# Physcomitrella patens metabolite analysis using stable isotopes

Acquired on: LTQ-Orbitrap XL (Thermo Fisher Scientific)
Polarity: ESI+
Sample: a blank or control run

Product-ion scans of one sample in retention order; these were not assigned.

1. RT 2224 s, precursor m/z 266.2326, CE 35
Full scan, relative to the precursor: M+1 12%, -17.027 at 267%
146.888 | 20; 225.017 | 56; 230.249 | 23; 238.196 | 40; 245.118 | 25; 249.143 | 999; 251.020 | 65; 257.205 | 32

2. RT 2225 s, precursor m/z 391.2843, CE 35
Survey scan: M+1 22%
149.075 | 999; 167.056 | 261; 195.163 | 27; 278.976 | 325; 341.244 | 109; 342.348 | 61; 369.945 | 22; 373.297 | 21

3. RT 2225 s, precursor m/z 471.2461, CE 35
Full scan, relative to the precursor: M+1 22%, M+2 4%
173.078 | 25; 176.938 | 69; 178.048 | 30; 194.937 | 25; 217.951 | 437; 219.035 | 200; 229.049 | 85; 241.955 | 28; 243.048 | 79; 248.814 | 22
257.193 | 34; 258.080 | 33; 270.981 | 27; 284.017 | 21; 327.966 | 24; 384.442 | 37; 385.263 | 28; 416.452 | 21; 425.043 | 37; 426.099 | 22
429.973 | 585; 431.044 | 999; 446.696 | 59

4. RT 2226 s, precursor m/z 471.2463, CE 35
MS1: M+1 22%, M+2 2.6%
177.068 | 127; 195.020 | 33; 215.990 | 44; 217.977 | 930; 234.120 | 21; 247.846 | 23; 384.113 | 80; 415.320 | 26; 425.045 | 31; 428.009 | 59
429.368 | 162; 430.012 | 999; 431.070 | 32; 445.770 | 26; 447.298 | 297

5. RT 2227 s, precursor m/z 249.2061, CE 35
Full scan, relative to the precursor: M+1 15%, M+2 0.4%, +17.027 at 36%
101.061 | 52; 115.132 | 260; 117.043 | 96; 172.984 | 999; 174.911 | 47; 191.014 | 22; 231.161 | 70

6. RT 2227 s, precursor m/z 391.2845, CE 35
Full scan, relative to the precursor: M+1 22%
149.091 | 999; 167.085 | 263; 195.033 | 21; 279.054 | 260; 341.307 | 83; 342.314 | 87; 373.043 | 32

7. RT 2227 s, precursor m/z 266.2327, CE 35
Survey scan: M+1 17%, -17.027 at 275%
210.193 | 35; 238.035 | 46; 248.196 | 205; 249.196 | 999; 251.098 | 84

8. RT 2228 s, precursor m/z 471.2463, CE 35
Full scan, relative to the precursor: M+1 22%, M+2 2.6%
176.975 | 66; 178.202 | 30; 217.970 | 398; 219.033 | 221; 219.997 | 23; 229.044 | 51; 234.281 | 20; 243.026 | 45; 247.810 | 21; 270.061 | 21
300.093 | 25; 385.186 | 42; 416.297 | 27; 425.311 | 29; 426.199 | 24; 430.067 | 302; 431.089 | 999; 446.817 | 48; 448.030 | 205; 448.779 | 92

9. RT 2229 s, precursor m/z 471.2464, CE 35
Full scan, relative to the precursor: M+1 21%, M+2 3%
177.062 | 129; 194.942 | 32; 216.117 | 42; 217.979 | 798; 220.087 | 22; 233.899 | 21; 247.869 | 25; 384.060 | 83; 415.343 | 23; 425.097 | 29
428.068 | 58; 429.927 | 999; 431.012 | 36; 447.281 | 272

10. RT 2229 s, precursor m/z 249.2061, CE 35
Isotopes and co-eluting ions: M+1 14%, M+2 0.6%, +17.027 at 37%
101.118 | 59; 117.083 | 124; 133.161 | 22; 173.011 | 999; 175.074 | 60; 231.174 | 68

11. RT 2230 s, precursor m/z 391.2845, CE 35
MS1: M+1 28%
149.040 | 999; 167.069 | 281; 260.153 | 44; 260.850 | 47; 279.017 | 250; 341.214 | 75; 342.228 | 50; 370.162 | 25

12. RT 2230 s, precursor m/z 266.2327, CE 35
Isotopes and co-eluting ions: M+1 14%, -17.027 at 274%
195.185 | 44; 216.256 | 22; 220.138 | 38; 225.141 | 56; 230.237 | 22; 238.048 | 50; 248.143 | 231; 249.175 | 999; 250.085 | 23; 250.953 | 95

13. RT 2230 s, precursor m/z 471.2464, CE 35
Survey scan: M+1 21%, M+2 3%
173.045 | 22; 177.010 | 79; 178.059 | 32; 218.011 | 469; 219.028 | 198; 220.008 | 30; 229.111 | 54; 230.000 | 29; 233.928 | 41; 243.165 | 50
244.091 | 27; 271.099 | 28; 385.066 | 34; 416.188 | 28; 425.081 | 40; 425.996 | 35; 429.990 | 351; 431.075 | 999; 446.485 | 23; 447.352 | 72
448.000 | 80

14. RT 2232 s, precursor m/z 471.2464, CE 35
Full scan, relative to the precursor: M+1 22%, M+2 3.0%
176.995 | 135; 195.027 | 29; 216.067 | 41; 217.974 | 908; 219.940 | 20; 234.004 | 26; 247.882 | 20; 384.191 | 79; 424.846 | 31; 428.093 | 63
429.377 | 130; 430.017 | 999; 430.926 | 36; 445.507 | 26; 446.363 | 56; 447.315 | 191; 447.965 | 64

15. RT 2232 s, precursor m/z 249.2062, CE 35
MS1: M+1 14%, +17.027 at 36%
115.139 | 315; 117.080 | 113; 173.165 | 999; 175.016 | 67; 231.055 | 117

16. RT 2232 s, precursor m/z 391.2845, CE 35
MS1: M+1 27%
149.036 | 999; 167.084 | 257; 195.142 | 20; 260.108 | 40; 260.767 | 32; 278.278 | 39; 278.967 | 232; 341.184 | 90; 342.332 | 63; 370.043 | 22

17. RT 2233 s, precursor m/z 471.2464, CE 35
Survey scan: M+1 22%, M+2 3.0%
176.961 | 106; 178.008 | 48; 195.132 | 25; 217.919 | 484; 218.986 | 252; 229.056 | 47; 233.923 | 25; 243.035 | 47; 243.978 | 21; 300.326 | 21
385.075 | 74; 416.419 | 20; 425.224 | 24; 426.258 | 34; 429.415 | 32; 430.227 | 296; 431.111 | 999; 446.699 | 61; 448.385 | 330

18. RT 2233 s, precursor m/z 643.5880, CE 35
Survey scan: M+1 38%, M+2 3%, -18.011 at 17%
193.116 | 354; 222.774 | 216; 224.033 | 156; 343.174 | 640; 353.264 | 271; 356.011 | 162; 387.203 | 202; 391.168 | 522; 403.336 | 372; 409.469 | 348
413.102 | 185; 442.848 | 203; 481.428 | 517; 482.241 | 332; 495.866 | 162; 497.354 | 440; 503.324 | 410; 527.563 | 235; 531.593 | 999; 544.840 | 454
601.899 | 341; 603.033 | 323; 605.263 | 585; 608.204 | 374; 609.431 | 398; 613.723 | 209; 616.407 | 526; 625.349 | 997

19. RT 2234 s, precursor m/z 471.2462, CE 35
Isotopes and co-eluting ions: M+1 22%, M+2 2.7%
176.997 | 127; 195.000 | 33; 216.062 | 36; 217.939 | 920; 220.037 | 28; 233.966 | 22; 247.873 | 24; 384.071 | 74; 415.153 | 22; 428.036 | 45
429.365 | 157; 430.010 | 999; 430.963 | 32

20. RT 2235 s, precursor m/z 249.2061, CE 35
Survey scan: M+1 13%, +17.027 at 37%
101.111 | 51; 117.158 | 83; 173.013 | 999; 175.096 | 45; 231.207 | 79

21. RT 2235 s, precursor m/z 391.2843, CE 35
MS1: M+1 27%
149.064 | 999; 167.116 | 214; 195.132 | 32; 259.305 | 30; 260.291 | 59; 260.896 | 32; 279.026 | 191; 341.312 | 87; 342.230 | 54; 373.296 | 23

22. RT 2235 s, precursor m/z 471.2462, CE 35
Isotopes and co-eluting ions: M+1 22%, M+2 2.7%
172.992 | 24; 176.976 | 92; 177.997 | 31; 188.166 | 21; 196.069 | 24; 217.989 | 581; 218.906 | 247; 228.100 | 25; 229.081 | 91; 230.039 | 24
233.782 | 20; 242.001 | 36; 243.049 | 85; 243.913 | 23; 298.989 | 38; 384.154 | 29; 385.187 | 49; 416.295 | 21; 425.234 | 61; 429.393 | 23
430.052 | 545; 431.110 | 999; 445.934 | 25; 447.006 | 150; 447.957 | 156; 448.656 | 195; 453.840 | 31; 457.052 | 26

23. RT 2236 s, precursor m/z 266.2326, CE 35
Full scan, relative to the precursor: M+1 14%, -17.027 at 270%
159.086 | 23; 167.200 | 30; 199.114 | 37; 220.275 | 37; 221.132 | 30; 225.190 | 36; 238.187 | 27; 249.097 | 999; 251.000 | 72; 257.070 | 37

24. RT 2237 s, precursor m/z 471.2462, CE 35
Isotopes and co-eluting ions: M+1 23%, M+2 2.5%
176.932 | 131; 194.885 | 28; 216.004 | 27; 217.961 | 788; 233.998 | 23; 384.228 | 57; 424.685 | 20; 428.085 | 44; 429.960 | 999; 431.043 | 75
446.008 | 28; 447.339 | 251

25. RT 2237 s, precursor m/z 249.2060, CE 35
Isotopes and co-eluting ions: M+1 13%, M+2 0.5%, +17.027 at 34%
101.058 | 62; 115.157 | 297; 117.098 | 120; 133.130 | 22; 173.156 | 999; 175.102 | 84; 191.121 | 20; 231.189 | 101

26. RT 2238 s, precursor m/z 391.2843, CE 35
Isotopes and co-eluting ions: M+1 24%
149.059 | 999; 167.048 | 244; 195.104 | 25; 260.316 | 81; 278.952 | 297; 341.237 | 69; 342.234 | 46; 373.163 | 33

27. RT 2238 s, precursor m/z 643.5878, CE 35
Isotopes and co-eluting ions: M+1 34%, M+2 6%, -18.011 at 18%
280.198 | 107; 295.193 | 172; 317.245 | 265; 354.828 | 296; 363.114 | 108; 370.919 | 192; 384.188 | 65; 389.098 | 169; 395.352 | 58; 407.141 | 228
431.438 | 140; 434.344 | 114; 439.532 | 82; 455.166 | 198; 499.320 | 100; 502.968 | 195; 531.378 | 510; 562.551 | 90; 565.502 | 180; 566.803 | 147
590.561 | 110; 597.568 | 80; 598.612 | 64; 599.252 | 158; 601.713 | 205; 602.409 | 69; 624.628 | 128; 625.928 | 999

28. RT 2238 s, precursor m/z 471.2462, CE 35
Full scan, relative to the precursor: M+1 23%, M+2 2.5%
173.051 | 21; 176.939 | 129; 178.006 | 43; 194.955 | 32; 217.929 | 559; 219.039 | 238; 229.026 | 70; 233.871 | 26; 241.948 | 20; 243.097 | 50
256.107 | 26; 261.181 | 22; 261.909 | 21; 368.388 | 20; 384.374 | 21; 385.153 | 76; 415.873 | 28; 425.250 | 44; 426.011 | 33; 429.473 | 64
430.305 | 359; 431.122 | 999; 447.698 | 154; 453.313 | 26

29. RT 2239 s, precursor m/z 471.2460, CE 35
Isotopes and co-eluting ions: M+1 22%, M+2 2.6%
176.986 | 160; 194.991 | 41; 216.059 | 38; 217.975 | 969; 220.031 | 29; 233.940 | 21; 384.211 | 87; 415.312 | 21; 424.517 | 23; 425.175 | 20
427.983 | 56; 429.344 | 165; 430.032 | 999; 431.061 | 74; 445.755 | 45; 446.751 | 98

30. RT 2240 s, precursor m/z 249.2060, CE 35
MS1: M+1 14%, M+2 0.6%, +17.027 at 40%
101.122 | 64; 114.929 | 353; 117.142 | 146; 173.197 | 999; 175.004 | 64; 230.918 | 113

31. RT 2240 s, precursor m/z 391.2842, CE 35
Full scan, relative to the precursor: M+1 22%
149.072 | 999; 167.123 | 230; 278.901 | 281; 341.210 | 99; 342.204 | 46; 359.204 | 23

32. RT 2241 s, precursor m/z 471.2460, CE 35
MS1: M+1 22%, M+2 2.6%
176.997 | 74; 194.900 | 23; 217.917 | 494; 218.966 | 327; 220.125 | 21; 220.967 | 25; 228.984 | 111; 230.073 | 26; 243.095 | 57; 258.854 | 31
261.925 | 36; 271.183 | 25; 285.098 | 22; 299.205 | 37; 300.125 | 38; 383.801 | 26; 385.264 | 57; 412.230 | 28; 416.303 | 27; 425.256 | 54
426.192 | 44; 430.239 | 649; 431.081 | 999; 446.779 | 95; 447.785 | 231; 455.096 | 28

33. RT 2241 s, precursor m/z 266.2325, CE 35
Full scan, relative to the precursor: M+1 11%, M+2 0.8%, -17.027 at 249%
121.116 | 24; 134.132 | 21; 182.112 | 23; 205.850 | 27; 224.989 | 65; 238.037 | 44; 240.172 | 26; 243.175 | 28; 245.016 | 50; 247.989 | 416
249.172 | 999; 251.060 | 217

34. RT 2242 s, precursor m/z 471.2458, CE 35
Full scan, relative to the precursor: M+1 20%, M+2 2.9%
176.996 | 114; 195.038 | 28; 216.063 | 42; 217.985 | 804; 233.919 | 20; 384.094 | 76; 428.019 | 52; 429.948 | 999; 431.105 | 31; 445.189 | 24
445.979 | 21; 447.381 | 253

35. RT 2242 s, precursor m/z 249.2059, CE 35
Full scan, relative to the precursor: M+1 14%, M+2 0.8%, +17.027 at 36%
101.065 | 72; 117.031 | 107; 173.056 | 999; 174.923 | 51; 190.915 | 23; 230.966 | 98

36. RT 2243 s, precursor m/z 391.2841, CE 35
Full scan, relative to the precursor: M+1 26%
149.035 | 999; 167.122 | 224; 195.167 | 20; 259.783 | 42; 278.279 | 40; 278.986 | 295; 341.275 | 85; 342.348 | 48; 370.194 | 24; 373.021 | 37

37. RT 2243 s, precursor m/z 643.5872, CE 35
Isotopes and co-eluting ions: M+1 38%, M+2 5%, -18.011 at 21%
238.178 | 420; 249.104 | 286; 267.267 | 90; 272.129 | 239; 297.194 | 198; 299.327 | 194; 342.036 | 110; 356.315 | 179; 367.254 | 105; 370.696 | 239
446.070 | 555; 455.544 | 203; 463.102 | 131; 497.483 | 392; 509.540 | 414; 513.494 | 131; 531.487 | 768; 532.459 | 244; 555.997 | 254; 580.960 | 209
587.256 | 270; 597.469 | 89; 599.697 | 99; 601.966 | 452; 608.162 | 140; 612.589 | 142; 613.819 | 240; 625.345 | 999

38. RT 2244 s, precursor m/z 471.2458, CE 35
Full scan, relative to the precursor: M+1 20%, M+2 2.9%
177.062 | 82; 178.004 | 26; 217.953 | 445; 219.000 | 234; 219.959 | 32; 220.929 | 21; 229.050 | 46; 235.051 | 23; 241.870 | 22; 243.168 | 65
284.320 | 28; 383.667 | 29; 385.216 | 70; 416.298 | 24; 425.217 | 50; 426.166 | 39; 430.099 | 408; 431.012 | 999; 446.911 | 71; 447.818 | 151
453.497 | 26; 454.236 | 23

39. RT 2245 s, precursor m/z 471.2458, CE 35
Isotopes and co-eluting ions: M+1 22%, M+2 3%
176.969 | 122; 194.906 | 30; 216.019 | 47; 217.941 | 804; 220.018 | 23; 261.795 | 21; 384.156 | 72; 415.220 | 20; 424.936 | 23; 428.005 | 57
429.953 | 999; 431.083 | 41; 445.982 | 26; 447.349 | 262

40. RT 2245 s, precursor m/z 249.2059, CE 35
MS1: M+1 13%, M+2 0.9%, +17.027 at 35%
114.914 | 389; 117.062 | 141; 173.177 | 999; 175.078 | 95; 191.139 | 21; 231.259 | 99

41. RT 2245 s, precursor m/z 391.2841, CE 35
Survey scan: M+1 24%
149.075 | 999; 167.114 | 205; 195.119 | 22; 259.709 | 45; 278.870 | 289; 341.216 | 89; 342.334 | 51; 373.412 | 21

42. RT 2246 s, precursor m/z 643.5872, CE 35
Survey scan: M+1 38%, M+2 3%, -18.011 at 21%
197.083 | 306; 221.237 | 531; 317.300 | 303; 329.002 | 435; 330.058 | 243; 356.288 | 210; 372.018 | 386; 387.319 | 230; 411.356 | 234; 471.500 | 569
507.398 | 448; 513.475 | 365; 518.161 | 806; 527.380 | 294; 531.532 | 924; 545.531 | 598; 576.165 | 493; 583.050 | 382; 583.964 | 466; 595.056 | 382
596.740 | 235; 598.369 | 243; 601.853 | 757; 606.778 | 861; 608.098 | 271; 625.190 | 999; 625.897 | 550; 627.037 | 199

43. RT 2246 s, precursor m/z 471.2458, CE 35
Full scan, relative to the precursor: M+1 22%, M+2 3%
177.051 | 114; 177.945 | 31; 217.948 | 413; 218.967 | 334; 219.994 | 27; 220.858 | 22; 229.032 | 46; 233.986 | 21; 243.040 | 54; 244.102 | 26
247.736 | 23; 385.245 | 69; 416.240 | 32; 430.185 | 465; 431.060 | 999; 446.358 | 51; 447.472 | 146; 453.680 | 22

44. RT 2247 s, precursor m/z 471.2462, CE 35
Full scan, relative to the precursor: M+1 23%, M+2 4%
177.104 | 130; 194.886 | 37; 216.118 | 47; 217.920 | 864; 233.865 | 24; 384.196 | 79; 415.207 | 30; 427.980 | 78; 429.377 | 157; 430.008 | 999
430.999 | 89; 445.854 | 42; 446.891 | 108; 447.715 | 187

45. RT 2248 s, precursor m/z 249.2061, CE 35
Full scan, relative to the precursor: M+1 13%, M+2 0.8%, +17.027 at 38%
101.062 | 42; 115.121 | 253; 117.112 | 102; 173.030 | 999; 175.218 | 26; 191.057 | 33; 231.113 | 94

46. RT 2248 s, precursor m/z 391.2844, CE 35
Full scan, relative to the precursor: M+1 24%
149.076 | 999; 167.097 | 229; 260.056 | 79; 260.864 | 31; 278.976 | 207; 341.309 | 67; 342.257 | 40

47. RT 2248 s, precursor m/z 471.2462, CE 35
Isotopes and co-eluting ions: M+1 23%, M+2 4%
176.942 | 77; 178.046 | 34; 217.986 | 454; 218.995 | 205; 220.005 | 28; 228.097 | 20; 229.025 | 52; 243.029 | 36; 384.259 | 28; 385.275 | 40
425.216 | 38; 426.210 | 23; 430.107 | 261; 430.979 | 999; 446.862 | 57; 447.782 | 111; 448.720 | 149

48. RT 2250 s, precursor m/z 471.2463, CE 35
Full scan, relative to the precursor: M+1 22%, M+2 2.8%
176.984 | 122; 195.002 | 22; 215.991 | 51; 217.974 | 789; 220.015 | 21; 384.104 | 68; 428.006 | 49; 429.945 | 999; 431.024 | 30; 444.806 | 20
445.759 | 26; 447.335 | 237

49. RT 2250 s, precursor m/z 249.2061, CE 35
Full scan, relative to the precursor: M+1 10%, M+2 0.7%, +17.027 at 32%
115.036 | 360; 117.017 | 209; 173.094 | 999; 175.164 | 68; 203.212 | 23; 231.143 | 120

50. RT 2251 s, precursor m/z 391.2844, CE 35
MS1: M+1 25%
149.088 | 999; 167.084 | 225; 278.329 | 52; 279.018 | 259; 341.304 | 80; 342.218 | 45

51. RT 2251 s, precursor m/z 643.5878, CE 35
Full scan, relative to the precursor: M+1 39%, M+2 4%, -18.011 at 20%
277.302 | 226; 312.971 | 454; 335.384 | 355; 342.157 | 310; 355.221 | 227; 356.118 | 264; 359.810 | 294; 372.083 | 800; 389.998 | 337; 423.405 | 231
427.406 | 230; 450.400 | 298; 457.473 | 349; 462.058 | 449; 512.913 | 352; 531.547 | 999; 545.251 | 327; 560.732 | 315; 577.268 | 387; 579.147 | 299
590.295 | 436; 597.778 | 838; 601.791 | 410; 606.855 | 620; 607.464 | 603; 619.523 | 299; 625.388 | 922; 626.547 | 551
